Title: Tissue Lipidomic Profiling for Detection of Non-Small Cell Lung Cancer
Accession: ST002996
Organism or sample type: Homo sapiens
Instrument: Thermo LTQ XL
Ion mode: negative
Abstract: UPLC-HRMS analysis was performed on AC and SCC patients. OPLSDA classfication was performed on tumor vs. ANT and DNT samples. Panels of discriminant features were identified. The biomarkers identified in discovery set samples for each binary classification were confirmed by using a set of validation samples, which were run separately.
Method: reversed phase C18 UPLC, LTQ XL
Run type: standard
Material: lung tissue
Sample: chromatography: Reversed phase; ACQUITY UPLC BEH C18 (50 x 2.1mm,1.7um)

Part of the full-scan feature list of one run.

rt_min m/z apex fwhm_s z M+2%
3.92 226.016 3.4e4 15 - -
3.92 873.161 3.3e4 6 - -
3.92 196.014 2.9e4 18 - -
3.92 131.060 2.7e4 16 - -
3.94 253.073 3.1e4 34 - -
3.94 667.062 3.1e4 29 - -
3.94 160.998 3.0e4 13 - -
3.94 283.074 2.8e4 7 - -
3.94 217.036 2.5e4 16 - -
3.94 133.051 2.1e4 11 - -
3.96 170.054 2.7e4 13 - -
3.96 354.704 2.6e4 21 - -
3.96 307.066 2.5e4 14 - -
3.98 190.025 3.9e4 132 - -
3.98 282.034 3.8e4 20 - -
3.98 298.055 2.7e4 8 - -
3.98 342.129 2.5e4 8 - -
3.98 319.066 2.4e4 9 - -
3.98 209.017 2.2e4 11 - -
4.00 304.055 3.5e4 31 - -
4.00 384.936 3.5e4 14 - -
4.00 119.034 2.7e4 21 - -
4.02 134.023 3.6e4 41 - -
4.02 168.030 3.2e4 13 - -
4.02 324.942 3.1e4 9 - -
4.02 265.054 2.8e4 11 - -
4.02 229.073 2.5e4 8 - -
4.02 229.036 2.2e4 12 - -
4.04 245.058 3.3e4 56 - -
4.04 242.068 3.3e4 6 - -
4.04 147.038 3.2e4 19 - -
4.04 158.046 2.9e4 12 - -
4.04 179.045 2.7e4 9 - -
4.06 352.708 4.0e4 20 - -
4.06 157.014 3.1e4 45 - -
4.06 218.905 3.1e4 43 - -
4.06 311.223 2.3e4 15 - -
4.08 138.030 3.9e4 32 - -
4.08 320.963 3.7e4 80 - -
4.08 272.859 3.1e4 9 - -
4.08 212.082 3.1e4 6 - -
4.08 340.785 2.9e4 40 - -
4.10 160.841 3.6e4 14 - -
4.10 159.038 3.6e4 19 - -
4.10 157.871 3.1e4 7 - -
4.10 471.983 2.2e4 8 - -
4.12 201.112 3.7e4 12 - -
4.12 266.068 2.5e4 20 - -
4.12 168.988 2.5e4 20 - -
4.14 108.027 4.0e4 62 - -
4.14 119.946 2.8e4 13 - -
4.14 264.053 2.7e4 12 - -
4.16 889.515 4.5e4 51 - -
4.16 177.018 4.0e4 127 - -
4.16 210.949 3.2e4 7 - -
4.16 184.025 2.5e4 12 - -
4.20 260.058 4.1e4 196 - -
4.20 195.050 3.2e4 12 - -
4.21 124.003 3.8e4 6 - -
4.21 167.902 3.4e4 43 - -
4.21 229.072 3.3e4 16 - -
4.21 246.078 3.2e4 56 - -
4.21 355.029 2.8e4 16 - -
4.23 192.041 4.0e4 51 - -
4.23 176.034 3.7e4 32 - -
4.23 228.041 3.6e4 74 - -
4.23 223.026 3.2e4 32 - -
4.23 283.264 3.2e4 11 - -
4.23 119.034 3.1e4 6 - -
4.25 179.009 2.2e4 14 - -
4.27 241.073 4.2e4 113 - -
4.27 271.074 3.8e4 18 - -
4.27 202.025 3.6e4 51 - -
4.27 168.030 3.5e4 13 - -
4.27 219.031 3.2e4 22 - -
4.27 235.926 3.0e4 7 - -
4.27 303.071 2.8e4 22 - -
4.27 179.045 2.7e4 11 - -
4.29 169.023 3.3e4 24 - -
4.29 199.051 3.2e4 9 - -
4.29 294.179 2.5e4 7 - -
4.31 125.899 4.0e4 25 - -
4.31 532.926 3.7e4 19 - -
4.33 158.046 3.9e4 16 - -
4.33 235.073 3.5e4 46 - -
4.33 204.030 3.4e4 9 - -
4.33 247.921 3.2e4 18 - -
4.35 226.016 4.2e4 15 - -
4.35 172.014 3.9e4 14 - -
4.35 281.842 3.0e4 18 - -
4.35 157.086 2.7e4 25 - -
4.35 369.121 2.2e4 8 - -
4.37 207.975 3.2e4 15 - -
4.37 136.003 3.2e4 62 - -
4.39 127.014 3.7e4 26 - -
4.39 145.023 3.5e4 14 - -
4.39 258.843 3.5e4 63 - -
4.39 233.083 2.3e4 14 - -
4.41 151.039 4.4e4 62 - -
4.41 278.093 3.5e4 12 - -
4.41 240.032 3.3e4 16 - -
4.41 240.089 3.2e4 12 - -
4.41 409.096 2.9e4 27 - -
4.41 135.044 2.8e4 11 - -
4.41 215.993 2.8e4 27 - -
4.41 159.038 2.6e4 14 - -
4.43 238.037 4.2e4 471 - -
4.43 245.058 3.5e4 28 - -
4.43 336.073 3.2e4 11 - -
4.43 282.034 2.8e4 11 - -
4.43 210.050 2.6e4 8 - -
4.45 216.041 3.5e4 25 - -
4.45 228.160 3.0e4 18 - -
4.47 329.051 3.8e4 19 - -
4.47 373.141 3.3e4 11 - -
4.47 172.062 3.1e4 11 - -
4.47 311.223 2.9e4 21 - -
4.49 173.830 3.6e4 18 - -
4.49 295.228 3.6e4 45 - -
4.49 667.062 3.1e4 13 - -
4.49 743.552 2.9e4 42 - -
4.49 300.089 2.7e4 16 - -
4.49 343.066 2.6e4 20 - -
4.51 547.146 4.5e4 25 - -
4.51 303.071 3.5e4 18 - -
4.53 311.169 3.9e4 26 - -
4.53 173.117 3.1e4 29 - -
4.53 199.097 3.0e4 6 - -
4.53 181.079 3.0e4 32 - -
4.53 255.072 2.5e4 11 - -
4.53 183.056 2.4e4 9 - -
4.53 145.059 2.3e4 9 - -
4.57 352.708 4.2e4 21 - -
4.57 287.791 3.4e4 25 - -
4.57 230.047 3.2e4 11 - -
4.57 138.029 3.0e4 14 - -
4.57 275.069 2.6e4 16 - -
4.57 148.060 2.5e4 12 - -
4.59 100.932 2.2e4 12 - -
4.61 141.074 3.7e4 36 - -
4.61 189.905 3.2e4 19 - -
4.61 246.042 3.2e4 7 - -
4.61 252.023 3.2e4 27 - -
4.61 255.023 3.0e4 14 - -
4.61 823.533 2.6e4 11 - -
4.63 242.057 4.1e4 13 - -
4.63 178.025 3.8e4 90 - -
4.63 173.071 2.8e4 13 - -
4.63 233.057 2.5e4 14 - -
4.65 131.043 4.4e4 89 - -
4.65 199.050 3.6e4 33 - -
4.65 112.003 3.5e4 12 - -
4.65 143.043 2.8e4 9 - -
4.67 156.019 3.0e4 27 - -
4.67 228.052 2.9e4 13 - -
4.67 181.062 2.1e4 6 - -
4.68 127.014 3.7e4 29 - -
4.68 226.062 3.7e4 21 - -
4.68 129.974 3.5e4 27 - -
4.68 150.066 3.5e4 11 - -
4.68 215.128 3.2e4 11 - -
4.68 218.905 3.1e4 9 - -
4.68 169.040 3.0e4 9 - -
4.68 223.073 2.7e4 14 - -
4.68 225.795 2.4e4 6 - -
4.70 168.030 3.9e4 16 - -
4.70 179.045 2.8e4 13 - -
4.72 214.025 3.3e4 36 - -
4.72 166.907 3.2e4 15 - -
4.72 122.031 3.1e4 12 - -
4.72 172.097 2.9e4 62 - -
4.72 131.024 2.6e4 19 - -
4.72 127.039 2.3e4 21 - -
4.74 172.062 3.5e4 36 - -
4.74 282.034 3.2e4 20 - -
4.74 141.045 2.6e4 11 - -
4.76 134.046 4.9e4 68 - -
4.76 168.066 4.0e4 18 - -
4.76 223.025 3.5e4 19 - -
4.76 272.859 2.6e4 12 - -
4.78 278.093 3.9e4 25 - -
4.78 196.014 3.5e4 36 - -
4.78 240.052 3.5e4 36 - -
4.78 158.054 3.3e4 13 - -
4.78 187.041 3.3e4 27 - -
4.78 281.842 3.2e4 36 - -
4.78 380.086 3.2e4 6 - -
4.78 210.049 3.0e4 20 - -
4.78 293.050 2.8e4 15 - -
4.78 238.062 2.7e4 12 - -
4.78 203.045 2.6e4 11 - -
4.78 240.089 2.5e4 16 - -
4.80 304.055 4.0e4 54 - -
4.80 320.050 3.1e4 9 - -
4.80 261.053 3.1e4 18 - -
4.80 253.073 3.1e4 20 - -
4.80 151.025 3.1e4 12 - -
4.82 214.073 4.2e4 63 - -
4.82 230.057 3.1e4 9 - -
4.82 242.068 2.9e4 12 - -
4.82 252.845 2.9e4 7 - -
4.82 173.071 2.8e4 6 - -
4.82 161.071 2.2e4 13 - -
4.82 207.041 2.1e4 11 - -
4.84 301.018 4.4e4 99 - -
4.84 145.014 3.9e4 68 - -
4.84 159.038 3.3e4 16 - -
4.84 138.029 3.1e4 14 - -
4.86 177.066 3.4e4 27 - -
4.86 258.843 3.3e4 21 - -
4.86 199.097 3.1e4 16 - -
4.86 319.066 3.0e4 21 - -
4.86 303.071 2.9e4 8 - -
4.88 248.973 4.8e4 186 - -
4.88 229.073 3.5e4 15 - -
4.88 409.097 3.3e4 33 - -
4.88 298.056 3.2e4 12 - -
4.90 210.067 4.0e4 152 - -
4.90 445.073 3.2e4 8 - -
4.90 160.841 3.1e4 11 - -
4.90 215.128 2.7e4 8 - -
4.92 221.800 3.9e4 92 - -
4.92 135.044 3.2e4 24 - -
4.92 156.019 3.0e4 16 - -
4.92 149.046 3.0e4 8 - -
4.94 299.001 5.3e4 150 - -
4.94 201.113 4.1e4 45 - -
4.94 131.060 3.2e4 6 - -
4.94 295.228 3.2e4 18 - -
4.94 246.078 2.8e4 25 - -
4.94 192.041 2.8e4 15 - -
4.96 216.031 4.0e4 47 - -
4.96 230.047 3.7e4 22 - -
4.96 181.062 2.5e4 8 - -
4.96 151.014 2.5e4 9 - -
4.98 157.086 2.8e4 16 - -
4.98 299.259 2.6e4 16 - -
5.00 329.050 4.5e4 52 - -
5.00 168.030 3.5e4 7 - -
5.00 216.041 3.5e4 60 - -
5.00 255.233 3.2e4 41 - -
5.02 125.899 4.1e4 18 - -
5.02 141.074 3.9e4 33 - -
5.02 226.062 3.1e4 7 - -
5.02 378.918 3.0e4 14 - -
5.02 384.935 2.5e4 15 - -
5.02 160.039 2.3e4 8 - -
5.04 226.016 3.2e4 47 - -
5.06 235.073 3.9e4 19 - -
5.06 169.040 3.7e4 49 - -
5.06 134.023 3.3e4 49 - -
5.06 743.552 3.2e4 20 - -
5.06 144.991 2.9e4 20 - -
5.06 103.039 2.7e4 8 - -
5.06 188.082 2.3e4 12 - -
5.08 229.036 3.5e4 19 - -
5.08 163.039 3.3e4 24 - -
5.08 282.034 2.8e4 9 - -
5.10 136.003 3.4e4 48 - -
5.10 240.031 3.2e4 26 - -
5.10 240.052 2.5e4 18 - -
5.12 376.086 4.0e4 82 - -
5.12 133.022 3.3e4 18 - -
5.12 667.063 2.9e4 14 - -
5.14 219.067 3.6e4 75 - -
5.14 264.053 3.3e4 7 - -
5.14 171.833 2.9e4 15 - -
5.14 239.093 2.9e4 8 - -
5.14 212.881 2.7e4 22 - -
5.14 223.073 2.7e4 13 - -
5.14 236.046 2.2e4 9 - -
5.16 177.018 3.8e4 49 - -
5.16 324.943 3.4e4 52 - -
5.16 189.905 3.4e4 33 - -
5.16 219.031 3.1e4 47 - -
5.16 445.073 3.0e4 13 - -
5.16 172.097 2.9e4 8 - -
5.16 173.071 2.9e4 14 - -
5.16 228.160 2.7e4 18 - -
5.16 228.041 2.7e4 11 - -
5.16 178.014 2.3e4 7 - -
5.16 280.055 2.2e4 5 - -
5.17 187.014 3.7e4 121 - -
5.17 230.057 3.3e4 20 - -
5.17 112.003 3.2e4 21 - -
5.17 131.024 2.9e4 22 - -
5.17 255.072 2.6e4 9 - -
5.19 176.825 4.6e4 136 - -
5.19 315.071 3.5e4 42 - -
5.19 129.045 3.1e4 32 - -
5.19 252.024 3.1e4 14 - -
5.19 196.044 2.9e4 20 - -
5.21 108.027 3.9e4 28 - -
5.21 138.030 3.7e4 22 - -
5.21 215.128 3.1e4 13 - -
5.21 255.052 2.9e4 8 - -
5.21 233.057 2.8e4 13 - -
5.23 167.902 4.5e4 48 - -
5.23 131.070 3.9e4 88 - -
5.23 146.071 3.5e4 43 - -
5.23 217.072 3.4e4 33 - -
5.25 547.146 4.5e4 42 - -
5.25 116.927 4.4e4 137 - -
5.25 149.046 3.9e4 16 - -
5.25 298.056 2.7e4 6 - -
5.27 117.044 4.1e4 27 - -
5.27 145.014 3.3e4 19 - -
5.27 119.034 3.2e4 13 - -
5.27 226.062 3.0e4 8 - -
5.27 203.045 2.8e4 19 - -
5.27 261.813 2.2e4 8 - -
5.29 139.002 3.8e4 16 - -
5.29 311.169 3.5e4 49 - -
5.29 151.014 2.7e4 9 - -
5.29 272.058 2.7e4 13 - -
5.31 147.038 4.4e4 93 - -
5.31 168.066 3.5e4 34 - -
5.31 253.073 2.7e4 7 - -
5.31 160.998 2.7e4 11 - -
5.33 343.114 4.8e4 113 - -
5.33 169.023 3.6e4 75 - -
5.33 140.034 3.3e4 12 - -
5.35 297.854 5.0e4 27 - -
5.35 258.843 5.0e4 39 - -
5.35 210.949 4.1e4 61 - -
5.35 355.029 3.8e4 9 - -
5.35 157.871 3.6e4 22 - -
5.35 200.082 3.4e4 24 - -
5.35 240.052 3.0e4 14 - -
5.37 158.046 3.9e4 71 - -
5.37 168.030 3.9e4 14 - -
5.37 173.117 3.1e4 11 - -
5.39 255.233 3.5e4 13 - -
5.39 156.019 3.5e4 26 - -
5.39 219.031 3.1e4 15 - -
5.39 159.038 2.9e4 16 - -
5.39 378.919 2.4e4 14 - -
5.41 126.018 4.5e4 267 - -
5.41 822.531 3.8e4 32 - -
5.41 285.207 3.5e4 8 - -
5.41 154.086 3.4e4 15 - -
5.41 667.062 3.1e4 16 - -
5.41 265.073 2.9e4 20 - -
5.43 204.041 4.7e4 41 - -
5.43 380.086 3.7e4 69 - -
5.43 252.052 3.4e4 21 - -
5.43 315.071 3.4e4 8 - -
5.43 176.034 3.0e4 14 - -
5.45 305.050 4.6e4 310 - -
5.45 240.031 3.1e4 19 - -
5.45 299.259 2.6e4 12 - -
5.45 239.093 2.6e4 9 - -
5.47 275.069 3.8e4 109 - -
5.47 300.089 2.9e4 12 - -
5.47 144.991 2.6e4 25 - -
5.49 175.014 3.6e4 14 - -
5.49 295.228 3.5e4 55 - -
5.49 192.041 3.3e4 14 - -
5.49 216.031 3.2e4 13 - -
5.49 320.962 2.5e4 13 - -
5.49 135.038 2.5e4 7 - -
5.51 214.025 3.1e4 54 - -
5.51 253.073 2.8e4 6 - -
5.51 278.068 2.8e4 18 - -
5.53 246.078 3.7e4 18 - -
5.53 193.035 3.6e4 89 - -
5.53 173.071 2.5e4 25 - -
5.53 411.073 2.5e4 6 - -
5.55 230.047 4.0e4 45 - -
5.55 158.054 3.3e4 12 - -
5.55 340.785 2.7e4 14 - -
5.55 194.072 2.5e4 11 - -
5.57 547.146 3.8e4 26 - -
5.57 228.160 2.6e4 12 - -
5.57 145.022 2.3e4 9 - -
5.59 204.030 3.4e4 20 - -
5.59 139.003 3.2e4 28 - -
5.59 210.050 3.1e4 9 - -
5.59 167.902 2.8e4 20 - -
5.59 296.050 2.8e4 9 - -
5.59 217.036 2.8e4 16 - -
5.59 191.945 2.8e4 11 - -
5.61 212.082 3.0e4 26 - -
5.61 235.073 2.9e4 34 - -
5.61 338.788 2.8e4 13 - -
5.61 135.044 2.8e4 11 - -
5.61 272.859 2.8e4 14 - -
5.61 295.047 2.3e4 8 - -
5.63 200.082 3.6e4 13 - -
5.63 159.038 3.3e4 16 - -
5.63 162.892 3.2e4 21 - -
5.64 261.053 3.8e4 23 - -
5.64 242.057 2.8e4 8 - -
5.64 225.795 2.8e4 16 - -
5.66 134.046 4.2e4 49 - -
5.66 127.039 2.8e4 15 - -
5.66 173.117 2.4e4 11 - -
5.66 209.017 2.1e4 13 - -
5.68 409.097 3.3e4 78 - -
5.68 172.062 2.9e4 27 - -
